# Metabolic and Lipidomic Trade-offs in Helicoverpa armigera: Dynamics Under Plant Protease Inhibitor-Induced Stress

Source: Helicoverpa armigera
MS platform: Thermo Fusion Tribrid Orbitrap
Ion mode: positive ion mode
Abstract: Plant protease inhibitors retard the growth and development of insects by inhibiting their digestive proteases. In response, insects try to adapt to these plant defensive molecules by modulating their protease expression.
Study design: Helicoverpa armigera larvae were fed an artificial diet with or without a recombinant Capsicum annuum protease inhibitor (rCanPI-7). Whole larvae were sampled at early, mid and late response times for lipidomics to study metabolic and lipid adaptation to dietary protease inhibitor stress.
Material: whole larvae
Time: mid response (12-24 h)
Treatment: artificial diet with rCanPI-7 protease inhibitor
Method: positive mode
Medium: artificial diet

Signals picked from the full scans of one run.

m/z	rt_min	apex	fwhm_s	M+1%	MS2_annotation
518.303	1.73	1.5e6	13	25
258.277	1.76	4.9e6	13	18
468.306	1.79	8.7e6	13	25	C22H47NO7P+
478.318	1.79	3.0e6	13	36
856.563	1.79	1.9e6	13	48
407.288	1.82	2.4e6	13	24	C23H38N2O4 [M+H]+
316.319	1.85	6.4e6	28	21	C19H42NO2+
506.321	1.85	1.9e6	13	29
379.254	1.85	1.4e6	11	22
357.272	1.88	4.8e6	11	21
372.308	1.88	1.3e6	13	28
300.288	1.95	2.3e6	11	19
494.321	1.98	1.8e7	13	26
516.303	1.98	2.0e6	9	25
393.259	1.98	1.9e6	15	22
353.266	1.98	1.2e6	17	22
349.233	2.07	1.3e6	15	18
351.248	2.10	3.7e6	11	21
277.214	2.10	3.0e6	16	20	C18H29O2+
317.207	2.10	2.2e6	13	20
485.287	2.16	1.9e6	11	24
398.324	2.16	1.4e6	11	28	C23H44NO4 [M]+
542.318	2.19	4.2e7	7	27	C26H50NO7P [M+Na]+
558.292	2.19	8.2e6	7	25
836.536	2.19	2.7e6	7	71
295.225	2.19	2.4e6	14	-
383.288	2.19	1.9e6	14	-
1061.648	2.22	1.1e7	7	60	C52H100N2NaO14P2+
520.306	2.22	2.7e6	12	25
482.321	2.22	2.5e6	21	27
1020.605	2.22	2.0e6	30	-
802.484	2.22	1.9e6	7	-
1062.149	2.22	1.3e6	5	-
520.373	2.25	1.4e6	24	-
520.337	2.28	1.1e9	23	28
1039.666	2.28	6.6e7	12	59
521.316	2.28	2.2e6	24	-
478.290	2.31	1.7e8	19	25
997.619	2.31	3.5e7	14	54
955.573	2.31	1.1e7	14	53
